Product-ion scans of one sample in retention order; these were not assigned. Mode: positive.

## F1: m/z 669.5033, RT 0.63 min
330.126 5
393.970 5
455.981 5
477.986 12
540.002 9
582.018 6
602.027 17
603.022 11
622.029 100
623.028 17
624.034 9

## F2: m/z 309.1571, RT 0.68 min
129.025 25
139.039 6
151.041 8
173.056 12
181.050 90
182.056 10
202.061 8
220.038 9
225.077 100
226.079 13
231.067 41
232.067 6
242.062 8
259.062 6
260.069 21
274.049 7
275.091 89
276.095 19

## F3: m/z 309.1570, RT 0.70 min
129.027 34
151.037 9
170.066 6
173.051 10
181.050 100
182.052 12
203.035 7
216.036 7
220.041 8
225.074 79
226.078 8
231.065 50
242.057 15
260.068 23
271.097 9
274.045 10
275.091 96
276.096 27

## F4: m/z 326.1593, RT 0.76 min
86.095 4
96.046 3
107.023 3
107.049 11
129.104 4
136.063 4
137.048 3
148.060 37
149.067 5
162.078 6
190.998 4
192.988 3
202.113 4
204.119 4
220.119 100
221.124 13
222.129 7
326.157 17

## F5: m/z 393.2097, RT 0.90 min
130.981 4
149.022 7
153.025 4
165.050 5
181.047 5
191.067 5
203.049 8
219.065 5
223.062 14
224.072 5
306.114 4
312.008 4
327.162 6
329.196 4
335.164 4
336.940 4
373.969 5
393.209 100

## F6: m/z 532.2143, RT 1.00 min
137.021 5
194.083 7
209.087 5
231.071 5
275.090 19
276.093 5
280.991 5
335.170 6
336.175 6
342.093 5
342.130 6
353.197 6
357.139 6
473.141 100
474.144 22

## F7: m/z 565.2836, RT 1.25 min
237.094 4
261.065 5
339.213 4
565.281 100

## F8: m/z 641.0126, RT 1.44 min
192.037 4
287.069 6
339.226 10
455.980 5
518.009 5
519.001 5
538.022 5
540.007 5
542.007 6
562.014 8
582.033 8
601.878 5
602.024 100
603.020 12
604.041 5
617.964 4
619.961 4
641.015 5

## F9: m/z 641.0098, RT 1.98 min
167.023 6
232.975 5
321.212 6
335.164 6
339.212 6
455.987 5
518.014 14
538.023 7
539.996 12
562.015 8
577.937 5
582.024 15
602.024 100
603.022 13
617.978 7
637.971 7

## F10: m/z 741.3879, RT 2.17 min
155.079 2
293.022 2
337.199 2
456.256 2
591.380 2
622.029 3
741.388 100

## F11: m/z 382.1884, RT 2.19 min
99.048 100
128.969 54
150.057 63
150.091 55
159.123 61
207.051 63
234.063 51
243.931 62
251.078 65
259.116 63
261.064 53
278.089 67
285.205 58
285.962 61
305.156 92
321.206 62
331.215 58
339.215 65

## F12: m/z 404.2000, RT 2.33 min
131.047 47
133.062 100
163.021 55
202.091 63
208.148 42
267.146 39
287.146 47
319.189 41
333.943 47
337.207 78
347.166 79
349.189 71
355.943 44
374.181 40
393.208 61

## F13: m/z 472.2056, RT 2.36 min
110.068 4
133.068 2
151.037 3
178.097 30
184.108 5
196.108 100
197.110 8
198.119 2
252.085 2
265.081 2
334.138 3
339.221 2
344.074 2
380.136 2
472.205 12

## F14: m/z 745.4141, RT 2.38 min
157.031 2
227.104 2
259.124 2
511.161 2
540.004 2
705.997 2
742.394 2
745.419 100

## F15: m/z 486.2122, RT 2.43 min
107.072 5
129.099 4
133.065 11
180.100 5
231.077 5
243.086 7
276.083 4
291.104 9
317.072 5
323.096 6
323.134 5
324.000 5
337.099 7
383.118 8
412.121 7
427.138 100
428.145 27
467.183 5

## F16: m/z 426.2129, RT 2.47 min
111.049 10
126.091 10
134.072 13
138.091 9
152.058 8
157.131 11
166.099 12
177.105 9
180.101 100
181.111 19
184.112 12
207.054 11
216.075 9
244.090 12
277.083 9
303.147 13
337.205 9
391.198 9

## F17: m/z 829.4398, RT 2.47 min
147.076 3
153.020 3
211.096 4
300.160 3
337.208 3
622.023 4
827.329 4
829.440 100

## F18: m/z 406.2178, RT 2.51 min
82.984 24
99.044 24
120.083 25
134.061 25
187.144 34
233.069 26
321.203 34
337.201 51
339.221 100
340.227 53

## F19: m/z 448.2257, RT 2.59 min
160.968 27
177.045 41
196.124 27
202.097 32
208.062 30
238.001 25
305.143 29
307.131 33
342.105 28
415.191 31
445.719 54
448.225 100

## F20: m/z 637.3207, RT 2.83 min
271.145 3
343.165 37
344.104 2
344.173 100
345.175 18
346.179 2
468.244 2
469.258 16
470.263 5
471.274 1
512.238 12
513.242 4
602.020 2
634.344 1
637.322 24

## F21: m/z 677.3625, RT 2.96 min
133.087 18
155.075 6
261.129 14
287.145 7
305.155 9
349.181 14
393.214 11
437.231 17
481.253 9
482.268 8
525.291 7
549.291 6
569.317 7
674.361 12
674.856 19
675.239 6
675.306 7
677.366 100

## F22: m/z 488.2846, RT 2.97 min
110.073 7
120.082 3
123.039 3
168.108 3
178.096 22
179.100 5
180.100 5
184.109 6
196.108 100
197.113 14
217.139 2
231.170 2
243.100 2
285.185 2
349.188 3
433.115 3
474.350 2
488.285 16

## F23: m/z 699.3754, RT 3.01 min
89.059 8
133.085 17
137.054 6
155.070 6
177.114 9
261.129 9
305.152 9
349.182 11
393.216 7
481.260 12
482.259 7
525.273 8
569.309 7
696.364 17
696.886 12
697.311 7
697.364 8
699.376 100

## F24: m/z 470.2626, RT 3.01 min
107.049 3
110.073 4
151.039 4
152.071 4
163.031 3
166.085 10
167.089 5
178.083 5
180.100 10
236.107 3
286.165 4
303.161 3
314.102 5
344.175 6
345.182 100
346.183 20
367.141 8
470.266 24

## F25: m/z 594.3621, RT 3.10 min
110.074 8
124.048 8
149.060 8
151.103 8
177.100 19
201.121 8
344.198 97
345.202 21
411.108 10
469.279 100
470.282 39
487.137 12
533.183 84
534.190 50
535.190 10
576.328 8
592.256 9
594.359 68

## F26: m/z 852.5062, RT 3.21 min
850.509 1
852.510 100

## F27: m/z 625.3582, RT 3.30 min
331.953 2
343.165 2
344.174 6
393.971 4
413.977 2
415.974 2
455.988 3
468.249 12
469.252 4
475.993 3
477.989 5
540.006 14
541.010 4
558.017 5
593.333 7
594.336 3
622.030 100
623.032 30

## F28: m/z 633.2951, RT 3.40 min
137.060 7
345.181 10
383.128 44
384.134 9
398.094 8
399.102 6
401.139 67
402.145 17
470.267 26
471.263 7
508.212 100
509.214 34
510.208 6
526.232 13
595.345 16
596.350 10
622.032 16
633.297 35

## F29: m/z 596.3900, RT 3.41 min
126.091 3
166.086 6
180.102 3
285.159 1
303.170 2
327.171 1
343.165 1
344.173 4
345.180 66
346.183 14
347.186 2
470.265 100
471.268 30
472.271 6

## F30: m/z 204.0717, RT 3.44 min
139.056 40
140.051 24
152.060 27
161.013 14
166.068 23
167.075 100
168.057 22
170.088 18
175.029 21
178.065 32
179.065 16
181.060 21
189.010 30
190.022 22
195.045 17
195.067 49
200.024 35
202.010 21

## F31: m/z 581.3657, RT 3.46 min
86.097 5
126.093 10
152.109 13
164.105 15
180.099 11
183.063 6
217.084 6
236.106 8
289.190 6
305.187 5
330.199 6
331.203 57
332.198 13
456.286 100
457.286 35
458.288 10
579.274 5
581.367 64

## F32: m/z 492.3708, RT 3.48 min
108.084 11
130.088 7
147.120 7
150.070 8
156.102 16
161.131 12
173.133 7
255.211 10
281.226 21
299.240 30
317.250 18
339.221 8
416.356 8
456.341 9
472.344 21
474.357 100
475.352 26
492.369 23

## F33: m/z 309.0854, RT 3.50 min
152.093 4
180.081 5
206.084 41
207.091 16
208.070 4
217.078 6
218.868 4
232.064 4
234.072 7
235.092 9
263.081 100
264.084 29
290.208 5
292.142 4
309.087 5

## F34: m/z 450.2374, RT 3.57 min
100.075 2
128.071 21
129.076 2
140.108 3
156.102 3
159.118 2
161.132 5
173.132 2
255.210 9
256.212 2
273.220 7
310.133 2
325.155 33
326.155 7
429.316 2
430.331 100
431.335 45
432.336 7

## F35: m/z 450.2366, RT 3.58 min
126.092 3
128.070 9
160.075 2
161.134 3
180.102 2
250.109 5
251.118 3
255.210 5
265.133 4
273.220 4
310.130 8
325.155 100
326.157 18
327.162 2
430.331 68
431.334 26
432.334 6
450.237 4

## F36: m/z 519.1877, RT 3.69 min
107.050 8
159.097 2
187.031 2
187.095 3
212.089 3
259.093 2
355.166 2
367.145 15
368.149 6
398.335 2
400.146 4
401.155 3
413.142 2
414.173 2
473.188 33
474.190 16
475.195 6
519.191 100

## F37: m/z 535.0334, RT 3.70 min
85.085 6
133.066 7
142.090 6
181.083 9
188.073 42
201.959 14
217.121 7
278.980 6
293.961 19
294.960 9
301.978 25
302.989 100
303.996 12
309.142 6
319.989 13
347.959 6
348.978 52
533.304 7

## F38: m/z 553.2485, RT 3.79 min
102.056 4
135.038 4
165.095 4
180.100 10
187.151 5
204.108 5
229.137 4
235.096 6
260.106 4
264.123 4
301.225 4
344.184 4
403.213 4
480.213 4
494.233 7
511.240 11
551.257 4
553.244 100

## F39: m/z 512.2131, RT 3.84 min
107.048 9
130.066 5
137.050 5
180.096 7
194.127 5
236.110 5
245.117 5
250.116 5
252.084 6
261.104 5
274.226 7
276.096 5
298.052 5
367.145 100
368.143 12
383.238 6
396.139 6
512.215 29

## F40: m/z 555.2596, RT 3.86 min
140.068 3
180.106 3
197.100 3
203.143 3
213.136 3
254.179 4
454.237 3
469.259 3
482.238 3
483.233 3
495.240 7
496.242 3
497.255 3
511.237 4
511.273 4
537.254 3
553.244 6
555.258 100

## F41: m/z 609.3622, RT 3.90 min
166.086 3
167.075 4
180.066 4
180.102 13
181.108 7
203.090 3
303.176 8
337.098 3
358.184 4
359.197 62
360.202 16
361.187 3
410.138 3
484.283 100
485.280 36
486.272 3
607.342 3
609.365 51

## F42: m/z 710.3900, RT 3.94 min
175.081 5
181.058 5
293.130 15
296.089 4
458.226 4
460.149 4
460.224 10
461.225 4
485.664 4
511.261 7
583.363 8
584.294 6
585.309 52
586.307 21
622.053 5
708.352 7
708.420 7
710.387 100

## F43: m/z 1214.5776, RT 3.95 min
126.056 13
138.053 7
144.067 6
167.036 13
168.063 6
186.075 20
189.086 6
197.045 19
204.087 31
215.054 7
217.082 11
232.085 6
256.085 9
274.093 100
275.096 13
288.120 8
292.102 40
293.104 7

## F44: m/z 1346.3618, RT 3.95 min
126.056 23
138.048 7
144.065 20
167.034 13
168.067 10
186.076 39
187.072 7
189.087 9
196.061 11
197.043 14
204.087 65
217.082 22
256.085 11
274.091 100
275.094 16
292.102 41
293.103 8
366.139 19

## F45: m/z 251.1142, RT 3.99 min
107.035 4
109.048 2
134.045 44
135.050 4
146.045 1
149.997 1
152.055 4
165.023 20
167.026 5
182.049 100
183.050 7
184.048 5
194.050 9

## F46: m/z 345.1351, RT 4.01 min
99.080 1
141.069 2
159.100 1
163.054 1
165.070 26
166.077 59
167.080 8
169.064 2
193.078 4
194.086 2
199.033 2
200.988 1
201.048 100
202.050 12
203.043 31
204.050 3
260.038 1
267.135 1

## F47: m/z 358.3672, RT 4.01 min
95.089 4
184.204 5
189.040 4
202.220 28
213.041 4
229.134 3
332.945 4
356.067 5
358.370 100

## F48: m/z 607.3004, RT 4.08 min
148.074 17
180.099 9
215.143 6
300.191 7
303.156 10
321.155 34
322.163 42
323.172 20
324.170 7
446.240 51
447.252 47
448.256 39
449.260 8
482.149 6
528.346 6
571.268 7
571.327 100
572.325 26

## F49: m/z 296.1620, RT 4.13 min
91.055 17
105.070 30
107.049 93
133.063 100
145.064 29
195.084 20
197.111 21
198.112 21
201.135 13
211.124 34
220.087 14
224.135 13
227.084 12
238.108 14
239.121 22
240.126 26
245.104 27
263.104 14

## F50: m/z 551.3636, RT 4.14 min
126.092 2
136.111 1
166.086 2
180.103 2
227.155 1
241.170 1
299.175 32
300.183 70
301.190 64
302.193 11
303.171 1
424.260 6
425.266 12
426.274 100
427.277 29
428.282 4
549.343 11
551.359 47

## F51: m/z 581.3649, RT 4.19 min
213.089 6
255.155 9
257.166 15
299.174 17
300.182 55
301.183 11
329.186 13
394.213 16
410.239 8
422.244 89
423.248 56
424.259 100
425.265 25
547.327 13
548.325 9
549.287 6
549.338 52
550.342 11

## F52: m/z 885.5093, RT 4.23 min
137.056 4
180.104 5
343.168 15
456.250 4
466.228 4
468.191 3
468.250 24
469.249 8
581.342 5
582.342 4
592.314 5
593.336 33
594.330 9
595.336 4
760.437 19
761.434 6
883.491 4
885.512 100

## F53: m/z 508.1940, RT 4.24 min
121.026 6
133.065 53
144.051 8
149.093 9
153.054 12
165.055 100
166.055 16
171.048 6
189.083 10
189.165 6
193.092 7
203.106 6
285.112 72
286.115 8
296.105 8
303.121 26
327.160 8
338.060 6

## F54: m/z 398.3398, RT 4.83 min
98.096 1
398.341 100

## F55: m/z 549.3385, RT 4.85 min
245.168 7
257.163 28
259.184 8
285.164 17
299.142 12
299.176 41
300.180 66
301.189 12
350.224 7
406.248 8
422.244 22
423.249 15
424.259 100
425.264 47
426.260 9
547.316 9
547.358 10
549.346 80

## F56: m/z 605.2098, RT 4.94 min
126.093 5
137.061 1
312.088 2
315.053 11
316.052 2
339.221 1
366.168 4
406.095 11
407.095 2
434.129 2
462.117 2
478.109 2
479.120 12
480.128 100
481.133 26
482.132 7
603.200 2
605.205 5

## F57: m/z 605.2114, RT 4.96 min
126.091 3
178.089 1
315.051 15
316.055 3
406.092 2
407.099 1
450.123 1
462.117 2
478.120 1
479.121 2
480.129 100
481.133 27
482.134 7
605.208 5

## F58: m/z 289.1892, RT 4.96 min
199.087 57
200.089 9
213.102 57
214.108 32
215.152 11
227.121 14
228.127 82
229.133 22
230.142 10
242.249 12
243.150 100
244.157 15
257.165 32
258.172 91
259.146 28
259.178 21
274.169 8
289.191 10

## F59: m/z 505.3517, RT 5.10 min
177.094 2
180.099 3
227.155 3
241.168 6
255.184 94
256.192 100
257.197 19
258.206 2
263.083 2
309.072 2
366.248 2
378.252 4
380.267 18
381.277 26
382.280 9
383.284 3
503.333 4
505.353 19

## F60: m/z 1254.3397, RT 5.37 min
129.104 25
155.069 21
187.108 100
188.108 10
209.091 8
242.183 11
298.141 17
316.151 13
428.245 7
499.285 16
646.352 8
720.343 6
833.457 5
963.505 6
1087.575 8
1192.310 8
1192.659 6
1254.325 33

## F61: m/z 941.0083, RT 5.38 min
86.097 3
102.054 3
129.102 14
181.097 4
187.108 100
188.110 12
209.092 10
242.188 4
298.140 6
300.155 3
316.151 6
410.238 2
428.249 3
463.219 2
481.273 2
499.283 6
720.353 3
849.403 3

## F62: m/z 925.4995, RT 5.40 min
86.096 5
129.103 13
155.071 5
187.108 100
188.112 8
209.092 10
229.138 4
298.138 7
300.143 4
316.151 7
357.211 5
428.250 4
472.301 8
499.285 5
501.291 4
612.382 6
922.017 9
923.012 6

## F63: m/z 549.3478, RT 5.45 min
123.047 5
134.058 6
134.096 12
135.101 8
136.111 6
152.070 7
180.102 100
181.104 11
257.165 32
299.176 6
300.187 6
301.177 6
384.295 6
385.288 13
412.328 6
547.326 10
547.368 9
549.340 6

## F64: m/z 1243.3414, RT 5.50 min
129.103 20
141.054 8
155.072 13
173.079 13
187.071 8
187.107 100
188.111 16
217.104 9
298.141 20
316.151 15
499.287 17
612.368 10
635.315 10
649.265 10
650.268 10
651.284 46
652.286 14
1243.341 24

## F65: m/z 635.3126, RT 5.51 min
180.099 10
224.057 12
242.072 8
331.133 38
332.135 10
344.141 9
349.145 100
350.143 20
367.153 90
368.152 31
372.162 9
385.142 13
400.101 8
456.216 22
510.168 8
510.228 26
511.240 16
635.309 21

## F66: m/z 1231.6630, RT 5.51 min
125.060 7
129.102 8
155.068 39
173.079 16
180.101 6
213.112 13
249.130 9
349.158 7
456.219 16
510.228 51
511.229 18
512.229 7
595.346 7
635.311 100
636.313 41
637.321 15
874.246 6
1231.665 47

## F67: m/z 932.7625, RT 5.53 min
129.102 22
136.076 3
181.097 6
187.107 100
188.111 7
201.121 3
209.092 13
228.139 3
242.187 4
298.142 10
300.156 3
316.150 9
428.244 4
499.288 7
525.193 3
612.375 3
613.354 3
833.445 3

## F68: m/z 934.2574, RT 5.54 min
129.102 12
136.078 3
181.100 3
187.108 100
188.111 12
209.092 9
210.098 3
242.185 4
286.174 3
298.138 12
300.157 3
316.150 9
428.249 3
499.285 7
500.285 3
607.276 3
612.375 2
833.446 2

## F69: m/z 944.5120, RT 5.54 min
102.056 6
129.103 14
136.075 6
155.071 7
180.101 5
181.102 5
187.106 9
201.124 100
202.129 9
209.092 15
219.114 4
242.183 7
312.152 5
327.202 4
330.172 7
429.256 5
499.283 8
936.029 5

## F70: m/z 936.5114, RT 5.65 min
120.078 9
129.102 24
181.105 8
183.147 8
187.102 7
200.143 8
201.124 100
202.127 16
203.126 8
259.086 9
290.080 12
312.155 8
387.134 16
473.143 10
499.278 10
500.225 10
599.287 13
600.297 10

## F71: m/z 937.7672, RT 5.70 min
129.100 12
130.110 9
136.073 7
137.083 6
180.098 7
181.093 6
201.122 100
202.126 8
263.139 6
312.149 7
313.223 9
446.099 6
481.280 6
499.301 6
500.281 9
599.295 6
622.034 11
935.477 6

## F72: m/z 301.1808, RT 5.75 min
77.042 11
105.072 20
141.071 10
171.048 9
173.056 12
230.893 11
258.280 15
270.156 10
283.164 11
284.292 100
285.305 16

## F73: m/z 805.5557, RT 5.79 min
155.068 3
168.105 3
201.161 3
230.114 3
411.194 3
411.245 3
413.181 4
413.266 100
414.276 29
414.296 27
415.285 30
416.279 7
802.453 3
803.467 3

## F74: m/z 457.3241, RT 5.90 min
119.084 8
121.099 7
131.047 7
145.093 8
147.112 11
149.094 8
157.099 12
165.091 8
171.072 5
171.117 6
173.135 6
187.144 6
191.141 9
201.163 6
202.166 6
213.952 10
271.988 6
457.328 100

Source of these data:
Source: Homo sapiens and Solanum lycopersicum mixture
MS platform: maXis
Sample: serum percent: 25; extract: 70/30 methanol/water, SPE Oasis HLB; material: mixture of human serum (NIST SRM 1950), human fecal extracts and tomato seedling extract
Study: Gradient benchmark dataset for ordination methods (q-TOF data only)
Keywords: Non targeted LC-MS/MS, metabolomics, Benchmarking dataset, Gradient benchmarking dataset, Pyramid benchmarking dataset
